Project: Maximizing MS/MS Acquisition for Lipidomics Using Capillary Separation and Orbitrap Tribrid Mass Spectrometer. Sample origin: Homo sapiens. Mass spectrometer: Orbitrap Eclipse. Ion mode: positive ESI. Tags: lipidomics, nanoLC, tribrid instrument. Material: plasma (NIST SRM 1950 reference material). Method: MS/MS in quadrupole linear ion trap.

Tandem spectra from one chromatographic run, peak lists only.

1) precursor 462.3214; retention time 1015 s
73.0731 (132), 149.0231 (117), 191.1610 (198), 247.2180 (342), 315.1100 (155), 358.9510 (923), 371.2480 (999), 427.2940 (448), 429.1560 (280), 462.3260 (213)

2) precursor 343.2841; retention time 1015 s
56.9590 (962), 68.9621 (514), 71.0251 (523), 83.1040 (643), 95.0740 (535), 97.0441 (649), 121.0950 (508), 163.0851 (999), 265.2250 (715), 325.2361 (572)

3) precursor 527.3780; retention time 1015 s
104.1170 (45), 184.0390 (999), 185.0710 (590), 186.0540 (721), 187.0361 (151), 509.3621 (64)

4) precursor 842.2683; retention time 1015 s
179.0720 (999), 235.0911 (652), 321.2170 (696), 626.1800 (450), 642.0560 (656), 653.9780 (582), 668.2501 (428), 684.1470 (426), 698.0070 (691), 824.3050 (935)

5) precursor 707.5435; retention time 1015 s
111.9631 (55), 123.0960 (89), 184.0560 (999), 184.9991 (151), 340.3330 (470), 340.7350 (77), 365.2640 (718), 366.1180 (84), 689.4111 (59)

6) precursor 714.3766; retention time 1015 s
119.0611 (794), 133.0600 (134), 184.0160 (999), 257.1571 (117), 301.2061 (149), 487.1890 (220), 513.4120 (137), 531.3750 (480), 655.3840 (145), 697.2151 (125)

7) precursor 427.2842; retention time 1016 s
57.0071 (94), 71.0780 (142), 121.1210 (117), 139.1490 (283), 185.1100 (296), 203.1301 (999), 371.2510 (125)

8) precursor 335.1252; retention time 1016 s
56.9820 (215), 81.0530 (172), 85.0170 (159), 95.1170 (245), 109.0151 (150), 121.0630 (152), 123.1091 (238), 135.1340 (149), 149.0421 (999), 317.2350 (253)

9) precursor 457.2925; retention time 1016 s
127.0480 (101), 158.9541 (42), 194.1330 (43), 203.0881 (53), 308.3620 (999), 315.1770 (54), 325.3100 (88)

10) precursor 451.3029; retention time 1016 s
89.0940 (742), 133.1040 (752), 151.0660 (84), 177.0741 (130), 195.1100 (75), 239.1720 (999)

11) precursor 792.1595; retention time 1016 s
83.0950 (64), 98.0611 (74), 112.0500 (228), 126.1070 (94), 151.0981 (104), 168.1171 (999), 170.1821 (192), 184.0750 (72), 196.1580 (331), 214.0930 (664)

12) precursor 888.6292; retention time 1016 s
86.0550 (111), 104.0561 (50), 146.9651 (272), 184.1340 (71), 341.2870 (139), 487.3051 (959), 546.4011 (999)

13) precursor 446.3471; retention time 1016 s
95.0960 (117), 99.0680 (647), 187.1140 (305), 203.0500 (170), 204.1140 (137), 297.2780 (126), 299.2510 (999), 359.0600 (114), 360.0170 (275), 411.3500 (837)

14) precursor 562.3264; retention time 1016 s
86.0891 (380), 104.1440 (69), 162.8851 (490), 341.2790 (107), 394.0970 (62), 503.2620 (999), 544.3580 (46)

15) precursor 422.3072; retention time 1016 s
56.9540 (154), 109.0790 (143), 117.0021 (69), 127.1090 (801), 136.9550 (193), 148.9421 (103), 191.0390 (84), 286.2770 (999), 366.3391 (85), 404.2381 (70)

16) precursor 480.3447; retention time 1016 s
86.0170 (205), 89.0270 (503), 104.1251 (999), 125.0730 (128), 133.0981 (381), 180.9860 (193), 184.0211 (392), 240.0930 (206), 269.2470 (133), 339.2780 (983)

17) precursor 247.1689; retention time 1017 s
66.8960 (402), 81.0500 (595), 93.0741 (477), 95.0920 (679), 107.0490 (566), 109.0960 (396), 121.1131 (999), 134.9760 (801), 149.0660 (535), 163.0890 (489)

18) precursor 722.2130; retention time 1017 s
68.9451 (244), 74.0090 (180), 83.0400 (293), 95.0820 (265), 97.0461 (409), 109.1250 (183), 140.1300 (268), 184.0520 (878), 196.1091 (184), 489.9760 (999)

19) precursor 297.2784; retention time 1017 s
54.9250 (410), 56.9571 (451), 69.0191 (336), 81.0680 (330), 83.0981 (309), 95.0440 (331), 97.0561 (309), 133.0710 (294), 225.1480 (386), 227.0010 (999)

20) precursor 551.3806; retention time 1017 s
104.1000 (590), 221.1391 (325), 223.0670 (189), 225.0090 (302), 226.9980 (161), 239.0540 (394), 240.0730 (215), 241.0101 (331), 371.1550 (215), 493.3470 (999)

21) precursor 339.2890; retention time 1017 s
56.9041 (116), 69.0881 (109), 81.0990 (55), 83.1000 (71), 95.0380 (77), 97.0590 (72), 121.1460 (77), 147.0490 (61), 175.0030 (69), 283.1721 (999)

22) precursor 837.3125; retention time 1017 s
94.9840 (436), 109.1231 (491), 184.0850 (999), 262.1480 (566), 280.0820 (492), 308.2960 (337), 341.3291 (571), 487.2700 (336), 497.3530 (321), 546.2930 (320)

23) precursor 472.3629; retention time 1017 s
56.9680 (110), 95.0430 (105), 123.1040 (122), 153.0000 (999), 167.0420 (106), 213.0570 (962), 231.1400 (145), 265.1620 (298), 286.3430 (135), 472.3581 (888)

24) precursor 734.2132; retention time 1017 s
98.0990 (68), 112.1001 (86), 126.1230 (147), 140.0930 (200), 154.0981 (174), 210.2380 (999), 212.2590 (426), 220.1541 (180), 238.2121 (178), 256.1530 (697)

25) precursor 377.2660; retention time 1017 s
57.0160 (102), 85.0200 (51), 88.9650 (60), 95.0270 (62), 123.0470 (47), 133.1370 (67), 265.1080 (138), 321.2150 (999), 335.2230 (281), 359.2520 (95)

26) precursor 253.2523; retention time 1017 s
56.9461 (999), 69.0400 (518), 71.0080 (952), 81.0070 (516), 82.9851 (436), 95.0970 (797), 109.0850 (448), 123.1261 (311), 140.9751 (313), 197.1111 (530)

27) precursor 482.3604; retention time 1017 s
89.1060 (125), 104.0770 (999), 133.0990 (123), 177.0630 (42), 184.0981 (219), 283.1870 (139), 341.3360 (44), 422.3420 (150)

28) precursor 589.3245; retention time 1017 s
88.0590 (123), 286.2730 (999), 572.3781 (387)

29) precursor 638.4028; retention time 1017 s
184.0381 (999), 526.2230 (78), 582.2571 (230), 638.4100 (193)

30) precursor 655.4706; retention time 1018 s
184.0690 (999), 582.2930 (130), 638.3931 (77), 655.4650 (141)

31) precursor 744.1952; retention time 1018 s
184.0130 (999), 266.2120 (284), 384.7861 (370), 425.8510 (221), 469.7510 (292), 496.8460 (361), 512.0450 (422), 538.9460 (899), 620.6380 (207), 621.0110 (465)

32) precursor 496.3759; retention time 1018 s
133.1711 (238), 177.1741 (78), 184.0900 (999), 283.2250 (269), 478.3710 (153)

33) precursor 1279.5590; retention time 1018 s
146.8560 (307), 487.3880 (583), 546.4081 (999), 548.3080 (79), 665.4161 (72), 908.3580 (102), 974.8180 (137), 1092.2550 (92), 1145.3220 (118), 1205.9410 (79)

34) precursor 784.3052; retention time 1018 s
81.0291 (124), 85.9680 (88), 95.0780 (273), 109.1490 (102), 184.1080 (786), 267.2770 (174), 268.1841 (226), 306.2331 (102), 310.3110 (487), 311.2300 (999)

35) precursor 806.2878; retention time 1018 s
97.0490 (55), 184.1151 (999), 210.2050 (55), 292.1790 (96), 310.2180 (90), 455.0620 (56), 533.9620 (56), 623.5960 (57), 770.1650 (62), 788.3851 (485)

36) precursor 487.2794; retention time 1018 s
56.9681 (40), 62.0031 (87), 95.0981 (43), 109.0901 (41), 123.1190 (51), 146.9530 (625), 315.3860 (65), 341.3470 (695), 346.3401 (999)

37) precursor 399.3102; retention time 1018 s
56.9760 (999), 71.0810 (375), 83.0191 (581), 101.0120 (393), 111.0790 (486), 129.0320 (375), 199.0260 (992), 213.1960 (456), 339.3370 (491), 381.3340 (510)

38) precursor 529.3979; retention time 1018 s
86.1160 (54), 184.0910 (999), 511.4810 (191)

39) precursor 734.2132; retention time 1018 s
140.1020 (299), 154.0730 (216), 184.1000 (309), 210.1761 (864), 211.2030 (999), 212.2260 (402), 213.1830 (369), 221.0820 (173), 256.1711 (684), 257.1891 (699)

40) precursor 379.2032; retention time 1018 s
56.9360 (205), 68.9370 (121), 95.0930 (292), 109.1070 (122), 121.1040 (123), 133.1740 (122), 232.0760 (367), 250.0690 (430), 323.1830 (999), 361.2770 (306)

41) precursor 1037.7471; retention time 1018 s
353.2361 (273), 707.6160 (999), 721.5690 (563)

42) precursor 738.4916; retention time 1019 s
184.0331 (999), 185.1080 (152), 690.5211 (90)

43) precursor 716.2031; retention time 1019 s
140.0941 (292), 154.0940 (249), 183.9991 (407), 210.1761 (999), 212.1790 (252), 220.1560 (255), 256.2040 (368), 384.8310 (288), 426.7380 (250), 510.9081 (325)

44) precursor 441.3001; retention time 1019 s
56.9681 (151), 81.1121 (154), 95.0760 (229), 99.0881 (142), 109.1260 (174), 121.1200 (130), 159.0130 (999), 247.2191 (130), 265.2281 (364), 381.3361 (842)

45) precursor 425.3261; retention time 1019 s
56.9590 (178), 81.0480 (168), 85.0571 (145), 95.0770 (999), 97.0410 (132), 123.1151 (167), 141.0220 (124), 299.2690 (480), 369.2370 (275), 407.3110 (227)

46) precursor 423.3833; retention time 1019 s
81.0210 (265), 97.1030 (283), 109.0630 (571), 111.1110 (317), 127.0281 (250), 137.0680 (301), 151.1160 (336), 363.1460 (247), 367.1201 (485), 405.3360 (999)

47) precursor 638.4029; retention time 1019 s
183.9921 (999), 184.9900 (214), 515.3000 (76), 527.2700 (81), 579.3051 (73), 583.3000 (225), 621.3010 (72)

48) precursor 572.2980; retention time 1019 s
86.0730 (395), 133.1661 (571), 142.0230 (308), 161.0271 (999), 184.0260 (679), 286.3591 (649), 341.1541 (312), 529.3980 (311), 537.3840 (426), 555.3110 (583)

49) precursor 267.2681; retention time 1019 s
56.9960 (999), 69.0021 (488), 71.0291 (383), 81.0580 (530), 83.0500 (339), 97.0940 (341), 109.0751 (429), 123.0691 (352), 211.1820 (343), 225.1340 (314)

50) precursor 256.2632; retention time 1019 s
56.9761 (772), 68.9460 (401), 80.9770 (330), 109.0940 (303), 133.0270 (502), 135.9110 (314), 145.1640 (391), 147.0240 (317), 159.0390 (474), 201.1300 (999)

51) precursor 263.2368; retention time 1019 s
56.9840 (544), 66.8870 (373), 81.0720 (846), 82.0540 (476), 95.0390 (999), 96.0710 (533), 109.0620 (607), 124.0640 (372), 136.1470 (298), 222.0181 (366)

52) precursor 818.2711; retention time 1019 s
95.1230 (208), 109.1491 (222), 184.0610 (346), 250.0880 (201), 278.1860 (260), 280.2141 (247), 296.1400 (366), 304.2411 (246), 306.2620 (999), 322.2770 (684)

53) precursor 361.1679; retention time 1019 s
121.0571 (195), 123.0890 (233), 177.2171 (157), 178.1781 (446), 179.0860 (474), 180.0990 (207), 213.0121 (268), 229.0370 (999), 231.0401 (242), 279.1990 (156)

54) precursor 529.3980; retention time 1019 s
86.1190 (58), 104.0820 (848), 105.1050 (213), 184.0361 (999), 185.0161 (278), 512.4210 (259)

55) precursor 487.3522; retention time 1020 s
61.9841 (87), 146.9830 (121), 315.3590 (79), 341.2980 (155), 346.3640 (999), 426.2981 (40)

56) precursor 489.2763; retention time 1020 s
105.1080 (79), 123.0100 (72), 233.1120 (326), 303.0790 (329), 359.1230 (999), 375.2370 (60), 377.1120 (90), 411.0690 (73), 415.2231 (125), 433.2981 (434)

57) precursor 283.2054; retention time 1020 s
54.9781 (144), 56.9831 (140), 69.0681 (105), 71.0390 (79), 81.0601 (60), 88.0090 (361), 95.1110 (61), 121.1431 (79), 135.1310 (56), 142.1230 (999)

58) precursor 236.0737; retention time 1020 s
55.9181 (88), 56.9910 (331), 57.9831 (126), 76.9581 (100), 95.0610 (476), 104.0620 (131), 140.9470 (568), 179.0880 (121), 180.0211 (270), 219.0600 (999)

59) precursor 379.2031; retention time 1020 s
56.9770 (553), 81.0841 (521), 89.0540 (426), 95.1171 (478), 109.0660 (471), 232.9260 (359), 251.1800 (393), 324.1980 (999), 362.3710 (335), 363.4120 (285)

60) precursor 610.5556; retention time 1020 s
86.0901 (63), 103.9741 (59), 184.0361 (702), 270.3260 (999), 284.9560 (48), 354.8831 (93), 355.2200 (139), 464.2870 (102), 539.4780 (51), 557.5291 (168)

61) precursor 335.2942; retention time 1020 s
67.0301 (173), 68.9490 (169), 81.1011 (406), 85.0950 (264), 95.0590 (492), 97.1120 (189), 109.0790 (308), 148.9391 (999), 279.1190 (376), 317.2450 (260)

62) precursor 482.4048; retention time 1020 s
86.0530 (100), 89.1241 (440), 133.1291 (424), 177.0480 (147), 183.9700 (588), 283.1750 (425), 328.2910 (106), 341.2610 (109), 422.3370 (999), 465.4140 (114)

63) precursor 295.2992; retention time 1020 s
56.9460 (146), 69.0130 (44), 72.9881 (234), 81.0001 (50), 91.0640 (210), 95.0720 (52), 221.0511 (44), 225.0211 (999), 227.0170 (155), 239.0941 (68)

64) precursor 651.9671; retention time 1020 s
383.8670 (392), 425.7590 (635), 440.9570 (349), 467.7850 (674), 468.0930 (421), 509.9450 (712), 524.9760 (645), 551.7681 (999), 552.0930 (780), 583.7170 (287)

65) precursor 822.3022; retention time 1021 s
80.9650 (147), 95.0100 (84), 184.0201 (999), 283.0290 (85), 291.3150 (74), 307.8621 (70), 365.2321 (94), 639.4080 (76), 804.2520 (194), 804.6390 (82)

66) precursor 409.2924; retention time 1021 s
85.0451 (52), 95.0290 (94), 109.1411 (83), 179.0921 (60), 195.0641 (159), 197.1570 (403), 228.9810 (253), 253.1580 (453), 271.0881 (174), 353.2480 (999)

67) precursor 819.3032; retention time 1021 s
214.2741 (60), 228.0980 (73), 280.2570 (292), 281.2580 (93), 288.2511 (244), 297.1671 (67), 306.2820 (999), 323.1820 (107), 324.2870 (823), 784.1910 (77)

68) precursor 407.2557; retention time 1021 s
57.0850 (234), 69.0990 (185), 95.0830 (368), 109.1030 (264), 123.1320 (183), 126.9680 (820), 165.0070 (999), 182.9731 (218), 351.2220 (484), 389.4240 (425)

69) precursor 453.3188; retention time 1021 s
88.9690 (946), 89.9890 (240), 133.0441 (925), 134.0580 (333), 151.0150 (103), 177.1190 (137), 195.1451 (82), 239.1250 (999), 240.1910 (599), 435.3280 (107)

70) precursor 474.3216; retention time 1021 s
141.1051 (146), 196.1230 (41), 197.1880 (999), 261.1230 (269)

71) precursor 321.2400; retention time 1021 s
83.0451 (55), 95.0190 (83), 98.9710 (103), 109.0640 (108), 111.0260 (52), 120.9990 (51), 149.0280 (59), 265.1180 (127), 303.1750 (97), 321.2401 (999)

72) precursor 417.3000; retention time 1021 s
56.9091 (161), 69.0350 (324), 70.9980 (255), 83.0770 (121), 85.0610 (102), 119.1490 (693), 120.1230 (577), 148.9670 (999), 343.4020 (110), 399.2541 (102)

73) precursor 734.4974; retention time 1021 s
184.1281 (999), 210.1810 (111), 212.1050 (49), 256.1720 (77)

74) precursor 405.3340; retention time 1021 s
57.0790 (415), 71.0561 (999), 85.0721 (629), 95.0340 (399), 109.0480 (475), 123.1010 (490), 149.0520 (907), 349.2650 (406), 363.1660 (396), 387.2740 (807)

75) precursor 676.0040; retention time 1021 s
184.0330 (999), 355.7791 (90), 383.6851 (179), 425.3620 (59), 425.8280 (193), 440.8600 (99), 467.8830 (219), 509.7250 (90), 524.9470 (187), 552.0120 (310)

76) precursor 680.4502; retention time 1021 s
184.0621 (999), 184.9980 (164)

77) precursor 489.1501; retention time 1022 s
97.0570 (241), 105.0520 (493), 123.0930 (450), 233.1740 (782), 303.1460 (396), 359.2570 (999), 377.2440 (292), 411.1780 (394), 415.1240 (262), 433.2450 (902)

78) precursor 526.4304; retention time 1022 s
89.0181 (87), 104.1080 (227), 105.0820 (80), 133.1510 (113), 184.0760 (999), 185.0760 (488), 186.0520 (278), 327.1620 (79), 466.3770 (57), 508.4750 (109)

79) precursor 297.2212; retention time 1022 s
54.9711 (377), 56.9851 (354), 69.0260 (270), 81.0510 (310), 83.0900 (235), 91.0820 (235), 133.1111 (250), 225.0370 (279), 227.0530 (999), 282.9820 (374)

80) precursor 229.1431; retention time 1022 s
54.9001 (98), 56.9851 (62), 69.0191 (271), 83.0450 (86), 100.0751 (999), 105.0461 (58), 108.0560 (119), 113.9990 (161), 115.0550 (114), 121.0740 (139)

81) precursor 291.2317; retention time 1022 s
56.9111 (794), 69.0741 (417), 81.0011 (465), 85.0790 (423), 95.0471 (612), 109.0511 (403), 121.1270 (999), 123.0471 (494), 235.0681 (706), 273.2050 (859)

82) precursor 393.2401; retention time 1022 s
57.0100 (165), 71.0161 (140), 83.0400 (142), 109.0171 (168), 123.1640 (182), 148.9790 (149), 168.9860 (661), 281.1680 (201), 337.1760 (999), 375.2850 (263)

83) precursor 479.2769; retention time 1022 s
89.0601 (52), 123.1460 (65), 202.0680 (77), 218.1001 (541), 219.0780 (50), 283.1760 (999), 284.1740 (377), 285.1620 (43)

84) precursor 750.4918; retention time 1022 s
184.0551 (999), 185.0361 (167)

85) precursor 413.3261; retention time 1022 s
57.0000 (999), 69.0380 (365), 75.0381 (830), 81.0700 (376), 83.0080 (367), 95.0741 (475), 97.0350 (456), 109.0810 (407), 121.0600 (389), 135.0770 (337)

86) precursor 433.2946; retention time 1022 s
56.9881 (232), 71.0551 (401), 119.0861 (999), 120.1541 (491), 123.0510 (141), 135.0981 (345), 136.1080 (185), 141.1461 (653), 148.9890 (241), 377.1771 (176)

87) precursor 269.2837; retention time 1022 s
54.9870 (487), 57.0080 (284), 69.0281 (326), 71.0730 (127), 81.0230 (114), 83.0510 (244), 95.1130 (100), 97.0950 (195), 99.0141 (999), 213.1120 (111)

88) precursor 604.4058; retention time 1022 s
111.0600 (66), 185.1140 (365), 203.1801 (62), 313.3450 (289), 331.2121 (99), 440.9280 (77), 441.3270 (999), 455.2680 (99), 487.2600 (103), 546.3431 (72)

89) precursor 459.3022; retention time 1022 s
149.0560 (125), 166.9430 (86), 220.9771 (121), 225.0641 (177), 239.0341 (136), 299.0760 (141), 309.3630 (136), 347.1300 (164), 381.2970 (119), 403.2491 (999)

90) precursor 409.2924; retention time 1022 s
95.0730 (445), 168.9750 (710), 197.0850 (582), 229.0360 (545), 229.9460 (893), 253.2221 (485), 254.1091 (530), 271.9550 (999), 354.1580 (950), 392.4160 (667)

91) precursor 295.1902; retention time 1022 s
56.9950 (99), 73.0141 (246), 91.0041 (214), 221.1560 (41), 225.0401 (999), 226.9311 (149), 277.2340 (50)

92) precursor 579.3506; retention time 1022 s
89.0230 (121), 133.0151 (81), 177.1881 (82), 184.0520 (221), 195.0421 (127), 319.0770 (94), 337.0810 (80), 411.2250 (999), 433.2180 (248), 449.3110 (403)

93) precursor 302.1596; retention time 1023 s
62.0341 (109), 80.9800 (65), 85.0301 (81), 95.0170 (64), 99.0420 (999), 102.0760 (293), 123.0980 (211), 163.0950 (93), 202.2140 (96), 213.1040 (135)

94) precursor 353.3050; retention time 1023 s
57.0261 (803), 68.9591 (727), 81.1081 (530), 83.0790 (670), 95.0190 (806), 97.0550 (609), 109.0540 (999), 123.1360 (527), 297.1790 (944), 335.3441 (819)

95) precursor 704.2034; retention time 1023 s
80.9761 (57), 83.0570 (51), 95.0471 (167), 109.0970 (203), 165.1310 (153), 183.1470 (99), 184.1091 (222), 208.1110 (60), 226.2410 (999), 355.1360 (59)

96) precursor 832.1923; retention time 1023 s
166.8790 (111), 210.0901 (247), 221.0360 (126), 236.1221 (156), 239.0420 (344), 254.1011 (264), 299.0491 (222), 341.1181 (151), 355.0790 (999), 415.0660 (297)

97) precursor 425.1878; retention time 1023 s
56.9641 (273), 71.0230 (314), 95.0441 (999), 109.0780 (276), 299.2860 (791), 369.0781 (303), 369.3940 (355), 383.1610 (419), 389.2731 (309), 407.3570 (763)

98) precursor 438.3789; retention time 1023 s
71.0570 (273), 89.0140 (891), 133.0650 (725), 177.0690 (261), 184.0930 (320), 239.1181 (999), 266.2660 (320), 297.2751 (192), 378.2800 (236), 420.4760 (354)

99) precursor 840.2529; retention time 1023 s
107.0780 (288), 184.1240 (999), 319.2281 (927), 343.2331 (525), 449.1370 (300), 500.2060 (299), 509.3060 (280), 699.3880 (341), 726.3201 (291), 755.7330 (265)

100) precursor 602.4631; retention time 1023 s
85.0670 (203), 102.1031 (999), 184.0920 (112), 185.0990 (150), 213.0500 (165), 343.1340 (179), 439.2431 (280), 455.3460 (196), 567.5540 (89), 584.4351 (100)
